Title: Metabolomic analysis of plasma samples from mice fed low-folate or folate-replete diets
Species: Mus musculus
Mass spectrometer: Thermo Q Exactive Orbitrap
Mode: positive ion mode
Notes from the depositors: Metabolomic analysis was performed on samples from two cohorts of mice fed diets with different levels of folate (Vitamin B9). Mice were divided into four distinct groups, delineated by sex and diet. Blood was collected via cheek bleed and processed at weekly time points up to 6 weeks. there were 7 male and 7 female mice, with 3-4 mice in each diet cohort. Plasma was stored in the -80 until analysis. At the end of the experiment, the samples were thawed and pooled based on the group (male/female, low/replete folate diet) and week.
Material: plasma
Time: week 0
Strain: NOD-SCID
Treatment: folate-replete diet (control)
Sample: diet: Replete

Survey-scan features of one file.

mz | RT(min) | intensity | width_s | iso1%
135.102 | 6.14 | 2.5e7 | 19 | -
118.121 | 6.14 | 1.4e6 | 12 | -
291.070 | 6.16 | 5.7e6 | 18 | -
73.065 | 6.16 | 2.9e6 | 39 | -
118.086 | 6.18 | 3.8e8 | 15 | 6
137.046 | 6.18 | 3.6e7 | 18 | -
89.060 | 6.18 | 3.2e6 | 42 | -
117.091 | 6.18 | 2.0e6 | 34 | 16
115.112 | 6.18 | 1.1e6 | 433 | 12
307.044 | 6.20 | 2.4e6 | 17 | 13
235.165 | 6.20 | 1.9e6 | 11 | 15
118.082 | 6.22 | 1.9e6 | 9 | -
119.083 | 6.22 | 1.4e6 | 17 | -
86.096 | 6.24 | 1.7e7 | 11 | -
269.088 | 6.24 | 4.5e6 | 19 | -
198.087 | 6.24 | 4.3e6 | 18 | 9
141.066 | 6.24 | 1.8e6 | 5 | -
118.119 | 6.24 | 1.3e6 | 9 | -
128.071 | 6.28 | 2.5e6 | 12 | -
118.066 | 6.28 | 1.1e6 | 6 | -
248.149 | 6.30 | 2.5e6 | 19 | 17
125.071 | 6.30 | 2.1e6 | 8 | -
139.119 | 6.32 | 4.2e6 | 8 | -
473.178 | 6.32 | 1.4e6 | 12 | 26
138.049 | 6.36 | 7.9e6 | 16 | -
104.053 | 6.36 | 7.0e6 | 15 | 5
109.063 | 6.36 | 2.0e6 | 9 | -
102.055 | 6.36 | 1.1e6 | 21 | -
150.058 | 6.38 | 4.4e7 | 16 | 6
133.032 | 6.38 | 2.2e7 | 16 | 7
249.061 | 6.38 | 1.0e6 | 20 | 14
156.072 | 6.40 | 1.7e7 | 16 | -
123.055 | 6.40 | 3.4e6 | 15 | 7
267.134 | 6.40 | 3.4e6 | 20 | 13
144.081 | 6.40 | 2.9e6 | 19 | 12
159.092 | 6.40 | 2.7e6 | 19 | 11
118.065 | 6.40 | 2.5e6 | 14 | 12
188.071 | 6.42 | 1.0e8 | 18 | 11
205.097 | 6.42 | 4.9e7 | 18 | 12
141.066 | 6.42 | 7.1e6 | 14 | 6
164.092 | 6.42 | 2.0e6 | 15 | -
132.081 | 6.42 | 1.7e6 | 19 | -
170.060 | 6.42 | 1.2e6 | 19 | 12
146.060 | 6.46 | 5.5e6 | 18 | -
227.079 | 6.46 | 4.2e6 | 15 | 12
243.053 | 6.48 | 1.0e6 | 18 | 17
125.071 | 6.50 | 2.3e6 | 8 | -
138.055 | 6.56 | 4.4e7 | 13 | 7
95.060 | 6.56 | 1.2e6 | 165 | -
497.134 | 6.58 | 1.0e6 | 24 | -
144.982 | 6.64 | 5.0e6 | 168 | -
139.058 | 6.64 | 2.4e6 | 7 | -
233.915 | 6.64 | 9.5e5 | 123 | -
189.087 | 6.66 | 1.6e6 | 15 | 9
130.050 | 6.66 | 1.5e6 | 15 | 7
89.060 | 6.68 | 3.0e6 | 20 | 2
196.072 | 6.68 | 2.1e6 | 13 | 10
117.091 | 6.68 | 1.7e6 | 20 | -
136.105 | 6.68 | 1.5e6 | 18 | -
244.093 | 6.68 | 1.4e6 | 14 | 10
112.051 | 6.70 | 2.9e6 | 14 | 4
171.113 | 6.73 | 3.8e6 | 143 | -
146.980 | 6.73 | 2.2e6 | 168 | -
139.050 | 6.85 | 7.5e7 | 13 | 6
121.040 | 6.85 | 2.7e6 | 13 | -
104.071 | 6.95 | 2.2e7 | 6 | -
267.059 | 6.95 | 1.7e6 | 12 | -
148.097 | 6.97 | 1.7e6 | 13 | 8
157.061 | 7.01 | 2.5e6 | 12 | 7
160.097 | 7.01 | 1.1e6 | 14 | 10
105.074 | 7.01 | 1.1e6 | 12 | 10
130.086 | 7.05 | 9.3e6 | 7 | 7
124.087 | 7.05 | 4.2e6 | 19 | -
72.081 | 7.09 | 9.5e6 | 5 | -
89.060 | 7.11 | 2.8e6 | 13 | -
261.144 | 7.11 | 2.4e6 | 17 | 13
870.847 | 7.11 | 1.5e6 | 23 | -
870.561 | 7.11 | 1.5e6 | 19 | -
870.703 | 7.11 | 1.4e6 | 30 | -
616.176 | 7.13 | 2.5e6 | 115 | 41
240.109 | 7.13 | 1.4e6 | 14 | 12
295.129 | 7.15 | 1.2e6 | 17 | 16
301.150 | 7.15 | 1.1e6 | 15 | 16
870.990 | 7.15 | 1.0e6 | 39 | -
72.081 | 7.17 | 1.6e7 | 12 | 5
124.100 | 7.17 | 5.5e6 | 7 | -
170.093 | 7.19 | 2.6e7 | 15 | 8
124.087 | 7.19 | 6.1e6 | 19 | 6
77.091 | 7.19 | 3.2e6 | 14 | -
118.086 | 7.21 | 5.5e7 | 14 | 6
89.060 | 7.27 | 3.1e6 | 23 | -
239.139 | 7.27 | 1.3e6 | 63 | -
873.565 | 7.31 | 2.5e6 | 40 | -
227.139 | 7.31 | 1.3e6 | 15 | 13
872.706 | 7.31 | 9.8e5 | 31 | -
284.099 | 7.33 | 1.0e6 | 14 | 13
73.065 | 7.37 | 2.7e6 | 396 | -
152.057 | 7.37 | 1.9e6 | 13 | -
873.135 | 7.39 | 4.7e6 | 47 | -
873.423 | 7.39 | 3.9e6 | 53 | -
117.091 | 7.39 | 1.8e6 | 244 | -
927.240 | 7.39 | 1.4e6 | 26 | -
763.994 | 7.39 | 1.4e6 | 34 | -
927.462 | 7.39 | 1.3e6 | 27 | -
873.279 | 7.45 | 4.7e6 | 38 | -
872.992 | 7.45 | 4.1e6 | 43 | -
872.850 | 7.47 | 2.7e6 | 32 | 34
873.707 | 7.47 | 1.8e6 | 32 | -
327.158 | 7.47 | 9.4e5 | 18 | 17
116.071 | 7.49 | 1.6e8 | 14 | 0
122.084 | 7.49 | 3.8e7 | 14 | -
117.074 | 7.49 | 8.9e6 | 14 | 2
70.065 | 7.49 | 4.3e6 | 14 | 7
75.076 | 7.49 | 3.3e6 | 13 | -
121.081 | 7.49 | 1.5e6 | 12 | -
114.091 | 7.51 | 2.0e6 | 201 | -
764.369 | 7.53 | 1.2e6 | 28 | -
160.097 | 7.55 | 1.6e6 | 14 | 10
165.055 | 7.59 | 4.8e6 | 5 | -
764.244 | 7.59 | 1.3e6 | 37 | -
189.123 | 7.60 | 5.3e6 | 12 | 8
970.587 | 7.60 | 1.2e6 | 34 | -
968.250 | 7.60 | 9.5e5 | 19 | 26
764.119 | 7.62 | 1.6e6 | 38 | -
119.049 | 7.64 | 2.9e6 | 6 | -
158.154 | 7.66 | 4.2e6 | 27 | 10
968.806 | 7.68 | 1.6e6 | 21 | -
182.081 | 7.70 | 3.6e7 | 14 | 10
136.076 | 7.70 | 1.8e7 | 14 | 9
165.055 | 7.70 | 1.4e7 | 14 | 10
192.108 | 7.70 | 1.3e7 | 14 | -
123.044 | 7.70 | 5.8e6 | 14 | 8
147.044 | 7.70 | 3.3e6 | 14 | 9
127.076 | 7.70 | 1.1e6 | 13 | -
191.105 | 7.70 | 9.5e5 | 13 | -
145.100 | 7.72 | 5.1e6 | 15 | -
174.085 | 7.72 | 5.0e6 | 14 | -
143.082 | 7.72 | 4.4e6 | 12 | 7
130.068 | 7.72 | 2.1e6 | 14 | -
970.476 | 7.72 | 1.4e6 | 33 | -
156.074 | 7.72 | 1.1e6 | 13 | -
219.134 | 7.72 | 9.7e5 | 13 | -
968.696 | 7.74 | 1.8e6 | 28 | -
229.155 | 7.74 | 1.4e6 | 13 | 12
968.584 | 7.76 | 1.8e6 | 31 | -
970.699 | 7.76 | 9.8e5 | 23 | -
146.081 | 7.76 | 9.5e5 | 13 | -
873.329 | 7.80 | 1.1e6 | 18 | -
968.362 | 7.84 | 1.4e6 | 37 | -
273.108 | 7.84 | 1.4e6 | 13 | 15
873.629 | 7.86 | 1.2e6 | 39 | -
968.473 | 7.88 | 1.8e6 | 32 | -
125.071 | 7.88 | 1.7e6 | 215 | -
144.066 | 7.88 | 1.6e6 | 13 | -
970.809 | 7.88 | 9.6e5 | 25 | -
161.092 | 7.90 | 2.4e6 | 13 | 15
250.051 | 7.90 | 2.3e6 | 123 | -
968.918 | 7.90 | 1.1e6 | 26 | -
873.825 | 7.90 | 1.1e6 | 7 | -
162.057 | 7.90 | 1.0e6 | 8 | -
970.365 | 7.92 | 1.5e6 | 23 | -
970.254 | 7.92 | 1.0e6 | 14 | -
162.113 | 7.94 | 3.3e8 | 12 | 7
873.528 | 7.94 | 1.8e6 | 19 | -
163.110 | 7.94 | 1.2e6 | 11 | -
160.133 | 7.96 | 1.4e7 | 12 | 7
676.265 | 7.96 | 9.7e5 | 15 | -
146.118 | 7.98 | 1.0e7 | 12 | 7
279.101 | 8.00 | 3.0e6 | 11 | 12
162.107 | 8.00 | 1.6e6 | 5 | -
743.742 | 8.00 | 9.9e5 | 10 | -
144.102 | 8.02 | 1.3e6 | 11 | -
315.082 | 8.04 | 1.6e6 | 11 | 16
708.372 | 8.06 | 9.6e5 | 19 | -
708.182 | 8.08 | 1.0e6 | 15 | -
175.108 | 8.12 | 2.6e7 | 13 | 8
112.076 | 8.12 | 1.2e6 | 14 | -
203.139 | 8.14 | 5.3e6 | 13 | 10
197.090 | 8.14 | 2.7e6 | 14 | 10
166.053 | 8.24 | 7.1e6 | 12 | 6
188.035 | 8.24 | 1.2e6 | 12 | -
149.027 | 8.24 | 1.1e6 | 12 | -
676.037 | 8.24 | 1.0e6 | 19 | -
106.086 | 8.30 | 3.0e7 | 8 | -
247.129 | 8.34 | 2.2e6 | 13 | 12
234.077 | 8.35 | 1.0e7 | 58 | 7
168.077 | 8.37 | 1.2e6 | 9 | -
106.086 | 8.39 | 3.9e7 | 14 | 5
88.076 | 8.39 | 3.2e6 | 20 | -
205.068 | 8.39 | 9.5e5 | 13 | -
259.093 | 8.47 | 4.7e6 | 11 | 12
90.055 | 8.49 | 1.2e6 | 11 | -
241.130 | 8.53 | 1.7e6 | 9 | 11
203.053 | 8.55 | 6.8e6 | 16 | 7
212.095 | 8.57 | 1.2e8 | 85 | -
214.091 | 8.57 | 5.3e6 | 86 | 8
174.087 | 8.57 | 1.4e6 | 14 | -
302.071 | 8.67 | 1.1e7 | 8 | 6
301.074 | 8.67 | 2.8e6 | 7 | -
380.048 | 8.67 | 1.2e6 | 7 | -
205.118 | 8.69 | 1.3e6 | 16 | -
213.099 | 8.71 | 9.2e6 | 84 | 10
198.097 | 8.71 | 2.4e6 | 10 | -
187.108 | 8.71 | 1.6e6 | 14 | -
180.087 | 8.71 | 9.6e5 | 9 | -
191.103 | 8.73 | 1.3e6 | 9 | -
307.026 | 8.75 | 5.3e6 | 9 | 5
306.030 | 8.75 | 1.2e6 | 10 | -
244.079 | 8.76 | 2.9e6 | 8 | 9
204.056 | 8.76 | 1.7e6 | 9 | -
234.077 | 8.78 | 1.4e7 | 10 | -
250.051 | 8.78 | 2.5e6 | 38 | -
286.140 | 8.78 | 1.4e6 | 12 | 15
74.060 | 8.82 | 3.9e6 | 10 | -
120.066 | 8.84 | 2.5e7 | 10 | 4
102.055 | 8.84 | 6.9e6 | 8 | 5
125.076 | 8.84 | 4.0e6 | 13 | -
641.210 | 8.84 | 1.4e6 | 10 | -
132.077 | 8.86 | 3.6e8 | 5 | -
90.055 | 8.86 | 2.8e6 | 5 | -
107.065 | 8.86 | 1.1e6 | 13 | -
110.071 | 8.88 | 1.7e7 | 20 | 6
118.079 | 8.88 | 1.1e7 | 7 | -
157.080 | 8.88 | 8.0e6 | 20 | -
156.077 | 8.90 | 1.2e8 | 20 | 0
165.088 | 8.90 | 4.8e7 | 21 | -
164.085 | 8.90 | 2.3e6 | 21 | -
362.083 | 8.90 | 1.5e6 | 14 | -
743.642 | 8.90 | 1.1e6 | 6 | -
164.091 | 8.90 | 9.6e5 | 20 | -
184.073 | 8.92 | 1.2e6 | 16 | -
708.325 | 8.92 | 1.1e6 | 14 | -
446.159 | 8.92 | 9.7e5 | 15 | -
258.110 | 8.94 | 1.7e8 | 14 | 8
135.102 | 8.94 | 2.4e7 | 23 | 7
118.079 | 8.94 | 1.1e7 | 14 | -
89.060 | 8.94 | 3.1e6 | 158 | -
178.059 | 8.94 | 2.0e6 | 13 | -
336.087 | 8.94 | 1.9e6 | 12 | -
157.074 | 8.94 | 1.3e6 | 20 | -
296.066 | 8.94 | 1.2e6 | 10 | -
132.077 | 8.96 | 7.4e8 | 7 | 0
133.080 | 8.96 | 3.3e7 | 7 | 2
280.092 | 8.96 | 8.4e6 | 13 | 10
133.074 | 8.96 | 8.2e6 | 13 | 5
343.164 | 8.96 | 2.6e6 | 13 | -
263.146 | 8.96 | 1.7e6 | 8 | -
114.066 | 8.98 | 3.1e6 | 12 | -
441.163 | 9.00 | 3.9e6 | 15 | 18
132.038 | 9.00 | 2.2e6 | 5 | -
132.118 | 9.00 | 2.1e6 | 6 | -
90.055 | 9.03 | 1.9e7 | 13 | 4
750.394 | 9.03 | 1.4e6 | 7 | -
112.087 | 9.03 | 9.8e5 | 110 | -
132.067 | 9.05 | 3.5e7 | 10 | 5
86.060 | 9.05 | 2.1e6 | 14 | -
94.062 | 9.05 | 1.6e6 | 13 | -
129.066 | 9.07 | 4.2e6 | 12 | -
191.103 | 9.07 | 1.1e6 | 13 | -
229.129 | 9.09 | 8.1e6 | 12 | 10
230.096 | 9.11 | 4.6e6 | 10 | 10
217.130 | 9.11 | 1.2e6 | 14 | -
469.079 | 9.11 | 1.1e6 | 14 | -
391.101 | 9.13 | 1.1e7 | 13 | 14
390.105 | 9.13 | 3.0e6 | 13 | -
407.075 | 9.13 | 1.8e6 | 16 | 19
235.081 | 9.13 | 1.0e6 | 20 | -
203.053 | 9.15 | 4.7e7 | 10 | 6
307.026 | 9.15 | 6.5e6 | 10 | 6
244.079 | 9.15 | 3.5e6 | 10 | 10
386.146 | 9.15 | 2.8e6 | 10 | 15
281.030 | 9.15 | 2.7e6 | 10 | -
306.030 | 9.15 | 1.6e6 | 10 | -
304.150 | 9.15 | 1.2e6 | 10 | -
247.129 | 9.15 | 1.2e6 | 9 | -
616.175 | 9.17 | 2.0e6 | 34 | 42
309.129 | 9.21 | 1.6e6 | 10 | -
147.076 | 9.25 | 1.5e8 | 6 | -
169.058 | 9.25 | 2.0e7 | 6 | -
189.123 | 9.25 | 2.2e6 | 12 | -
146.093 | 9.27 | 8.3e6 | 12 | 6
101.071 | 9.27 | 4.4e6 | 7 | -
229.118 | 9.27 | 4.4e6 | 14 | 11
152.032 | 9.27 | 2.5e6 | 10 | -
151.048 | 9.29 | 4.6e6 | 10 | -
130.045 | 9.29 | 1.5e6 | 8 | -
185.032 | 9.29 | 1.5e6 | 12 | -
147.070 | 9.29 | 1.3e6 | 9 | -
132.102 | 9.29 | 1.1e6 | 12 | -
147.072 | 9.29 | 1.0e6 | 13 | -
191.040 | 9.29 | 9.9e5 | 9 | -
225.123 | 9.30 | 4.4e6 | 13 | 12
130.054 | 9.30 | 1.5e6 | 16 | -
170.062 | 9.30 | 1.1e6 | 10 | -
126.022 | 9.32 | 7.8e6 | 5 | -
130.050 | 9.34 | 2.1e8 | 15 | 0
147.076 | 9.34 | 1.9e8 | 10 | 0
84.044 | 9.34 | 1.7e7 | 15 | 5
131.053 | 9.34 | 1.2e7 | 15 | 2
148.080 | 9.34 | 1.1e7 | 15 | 2
101.071 | 9.34 | 5.6e6 | 6 | 4
171.076 | 9.34 | 3.5e6 | 15 | 10
148.074 | 9.34 | 1.5e6 | 14 | -
190.119 | 9.36 | 5.3e6 | 12 | 6
173.092 | 9.38 | 2.1e6 | 14 | -
135.102 | 9.40 | 2.3e7 | 240 | -
148.004 | 9.44 | 1.0e6 | 18 | -
126.022 | 9.46 | 1.9e7 | 13 | 2
133.061 | 9.50 | 2.4e6 | 13 | -
155.043 | 9.56 | 1.3e6 | 13 | -
169.986 | 9.58 | 1.1e6 | 22 | -
144.982 | 9.64 | 3.5e6 | 111 | -
146.980 | 9.66 | 1.6e6 | 106 | -
203.053 | 9.69 | 1.3e6 | 17 | -
219.098 | 9.71 | 2.9e6 | 11 | 9
599.614 | 9.75 | 1.7e6 | 20 | 99
204.134 | 9.75 | 1.1e6 | 21 | -
399.144 | 9.75 | 9.4e5 | 14 | 18
118.061 | 9.79 | 9.7e6 | 9 | 3
176.103 | 9.79 | 7.5e6 | 4 | -
106.050 | 9.79 | 4.5e6 | 9 | 3
76.039 | 9.79 | 1.3e6 | 11 | -
110.057 | 9.79 | 1.0e6 | 11 | -
898.917 | 9.81 | 1.5e6 | 19 | 94
148.061 | 9.91 | 5.8e6 | 12 | 5
154.074 | 9.91 | 4.4e6 | 11 | -
214.059 | 9.91 | 3.1e6 | 15 | 7
136.064 | 9.91 | 1.8e6 | 11 | -
116.071 | 9.93 | 1.4e6 | 15 | -
220.067 | 9.93 | 1.3e6 | 12 | -
159.076 | 9.95 | 9.1e7 | 14 | 7
198.085 | 9.95 | 2.5e7 | 13 | 7
176.103 | 9.97 | 7.1e7 | 14 | 7
184.073 | 9.97 | 4.8e6 | 20 | 8
113.071 | 9.97 | 4.5e6 | 14 | 5
115.087 | 9.97 | 1.5e6 | 12 | -
144.066 | 10.07 | 1.5e6 | 9 | -
162.076 | 10.09 | 2.5e6 | 11 | 9
139.055 | 10.09 | 1.2e6 | 11 | -
104.107 | 10.25 | 2.0e7 | 5 | -
276.119 | 10.31 | 1.5e7 | 11 | 11
298.101 | 10.31 | 2.2e6 | 11 | 11
104.107 | 10.35 | 3.7e7 | 10 | 5
205.082 | 10.36 | 5.1e6 | 10 | 7
305.145 | 10.36 | 2.7e6 | 11 | 13
265.112 | 10.44 | 1.5e6 | 24 | 14
241.031 | 10.64 | 1.8e6 | 15 | -
235.092 | 10.64 | 1.3e6 | 12 | -
276.155 | 10.76 | 2.2e6 | 9 | 14
219.134 | 10.76 | 1.0e6 | 8 | -
247.140 | 10.78 | 1.3e6 | 8 | -
262.103 | 10.78 | 1.1e6 | 9 | -
337.171 | 11.19 | 1.6e6 | 12 | -
175.144 | 11.33 | 1.8e6 | 17 | -
203.150 | 11.47 | 4.9e6 | 17 | 9
427.095 | 11.57 | 5.6e6 | 11 | 16
449.077 | 11.57 | 1.2e6 | 12 | -
370.073 | 11.64 | 1.4e6 | 11 | 15
277.103 | 11.64 | 9.9e5 | 11 | -
304.161 | 11.66 | 8.0e6 | 12 | 11
276.155 | 11.70 | 3.1e6 | 12 | 13
613.158 | 12.08 | 1.4e6 | 12 | 27
234.077 | 12.12 | 2.9e6 | 63 | -
189.160 | 12.24 | 2.7e6 | 17 | 8
215.016 | 12.50 | 7.4e6 | 8 | 7
160.076 | 12.52 | 1.1e6 | 34 | 11
191.139 | 12.55 | 5.4e6 | 14 | 8
133.097 | 12.61 | 1.1e7 | 19 | 5
116.071 | 12.61 | 9.5e6 | 19 | 6
89.060 | 12.63 | 2.8e6 | 589 | -
115.087 | 12.63 | 2.3e6 | 19 | -
189.135 | 12.71 | 1.4e6 | 18 | 9
161.128 | 12.93 | 1.2e7 | 14 | 7
130.086 | 12.93 | 2.8e6 | 20 | 8
234.077 | 12.99 | 2.3e6 | 51 | 9
135.102 | 13.33 | 1.7e7 | 16 | -
73.065 | 13.50 | 2.0e6 | 19 | -
147.113 | 13.52 | 1.6e7 | 6 | -
130.086 | 13.52 | 1.3e7 | 7 | -
147.113 | 13.66 | 2.0e7 | 17 | 0
130.086 | 13.66 | 1.8e7 | 17 | 7
84.081 | 13.66 | 1.7e6 | 24 | 5
137.103 | 13.66 | 1.5e6 | 22 | -
148.116 | 13.66 | 1.4e6 | 22 | -
191.077 | 13.66 | 1.3e6 | 27 | -
155.127 | 13.68 | 1.9e6 | 22 | -
169.095 | 13.68 | 1.6e6 | 24 | -
73.065 | 13.82 | 1.9e6 | 18 | -
73.065 | 14.12 | 2.2e6 | 10 | -
175.119 | 14.14 | 9.4e7 | 23 | 6
130.098 | 14.16 | 1.3e6 | 19 | -
158.092 | 14.18 | 1.5e6 | 23 | 8
219.083 | 14.18 | 9.6e5 | 20 | -
197.101 | 14.20 | 1.8e6 | 20 | -
185.127 | 14.22 | 1.0e7 | 22 | -
176.116 | 14.22 | 1.3e6 | 23 | 7
73.065 | 16.32 | 2.3e6 | 224 | -
117.091 | 16.32 | 1.4e6 | 145 | -
114.091 | 16.32 | 1.3e6 | 326 | -
214.091 | 16.79 | 1.7e6 | 160 | 8
